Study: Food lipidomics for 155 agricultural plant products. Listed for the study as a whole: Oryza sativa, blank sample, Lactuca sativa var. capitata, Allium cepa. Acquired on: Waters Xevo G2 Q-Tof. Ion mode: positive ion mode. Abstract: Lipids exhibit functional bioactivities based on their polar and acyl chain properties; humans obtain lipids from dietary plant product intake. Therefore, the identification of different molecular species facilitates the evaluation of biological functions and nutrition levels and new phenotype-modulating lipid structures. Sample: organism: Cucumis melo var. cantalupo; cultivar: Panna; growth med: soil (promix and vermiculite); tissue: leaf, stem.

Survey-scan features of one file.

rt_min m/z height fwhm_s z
2.85 125.108 4.4e2 15 -
2.86 445.399 1.2e3 7 -
2.86 170.127 8.7e2 8 -
2.86 582.407 3.8e2 11 -
2.86 830.545 3.8e2 12 -
2.87 444.382 9.3e2 5 -
2.87 423.780 5.1e2 11 -
2.87 139.122 4.3e2 18 -
2.87 792.527 4.0e2 6 -
2.87 815.552 3.8e2 7 -
2.87 587.428 3.7e2 11 -
2.89 350.253 7.9e2 11 -
2.89 142.025 5.1e2 6 -
2.89 111.092 4.1e2 6 -
2.92 864.585 6.4e2 11 -
2.92 630.471 5.5e2 7 -
2.94 970.599 1.3e3 6 -
2.94 629.455 8.2e2 14 -
2.94 828.493 4.2e2 8 -
2.97 821.569 1.4e3 12 -
2.97 756.516 1.4e3 8 -
2.97 798.548 1.2e3 7 -
2.97 147.932 1.1e3 21 -
2.97 845.482 9.9e2 9 -
2.97 868.594 6.9e2 7 -
2.97 818.540 6.7e2 16 -
2.97 836.579 6.1e2 6 -
2.97 411.283 5.6e2 14 -
2.97 755.475 5.5e2 7 -
2.97 880.583 5.2e2 6 -
2.97 780.544 3.8e2 21 -
3.00 779.524 8.7e2 12 -
3.00 782.549 3.9e2 11 -
3.03 441.797 1.1e3 7 -
3.03 411.365 5.6e2 5 -
3.05 802.538 4.9e2 13 -
3.05 601.513 4.0e2 4 -
3.05 420.281 3.5e2 7 -
3.06 604.431 9.2e2 7 -
3.06 351.266 4.4e2 22 -
3.09 351.271 1.8e3 9 -
3.09 825.591 1.1e3 24 -
3.09 811.558 6.3e2 20 -
3.09 329.283 3.9e2 10 -
3.09 111.093 3.5e2 30 -
3.09 301.219 3.3e2 19 -
3.11 823.577 1.7e3 12 -
3.11 169.133 7.3e2 34 -
3.11 412.779 5.4e2 13 -
3.11 816.529 5.1e2 9 -
3.11 171.150 4.7e2 9 -
3.15 814.561 1.6e3 18 -
3.15 798.578 1.5e3 12 -
3.15 770.533 1.1e3 14 1
3.18 333.257 1.4e3 11 -
3.18 209.086 1.0e3 14 -
3.18 429.793 4.3e2 24 -
3.21 860.531 1.6e3 10 -
3.21 184.075 1.0e3 17 -
3.21 782.535 9.9e2 16 1
3.21 190.958 8.6e2 33 -
3.21 816.559 7.9e2 30 -
3.21 188.960 7.8e2 21 -
3.21 714.503 5.7e2 13 -
3.21 566.387 5.6e2 15 -
3.25 779.526 1.6e3 9 1
3.25 420.775 8.6e2 13 -
3.25 792.576 7.2e2 15 -
3.25 829.496 7.2e2 12 -
3.25 689.505 6.8e2 14 -
3.25 842.593 6.2e2 19 -
3.25 797.575 6.1e2 13 -
3.25 673.499 4.6e2 9 -
3.25 801.550 4.1e2 24 -
3.29 594.463 1.5e3 8 -
3.29 853.611 1.1e3 11 -
3.29 170.129 9.3e2 27 -
3.29 824.539 6.2e2 9 -
3.29 443.806 5.0e2 9 -
3.32 817.567 6.7e2 14 -
3.32 435.809 5.8e2 15 -
3.34 774.573 6.5e2 9 -
3.37 824.579 1.5e3 12 -
3.37 188.956 9.5e2 24 -
3.37 690.513 7.1e2 19 -
3.40 596.493 7.8e2 16 -
3.40 169.135 5.4e2 15 -
3.40 640.511 5.1e2 7 -
3.44 688.506 6.3e2 16 -
3.44 846.551 5.7e2 8 -
3.47 714.514 6.3e2 11 -
3.51 968.613 1.3e3 15 -
3.54 758.519 1.8e3 11 -
3.54 997.644 1.6e3 6 -
3.62 878.559 5.8e2 11 -
3.65 823.584 7.8e2 19 -
3.65 701.520 4.9e2 11 -
3.65 818.567 3.9e2 15 -
3.68 820.547 1.7e3 22 -
3.72 1460.989 1.7e3 13 -
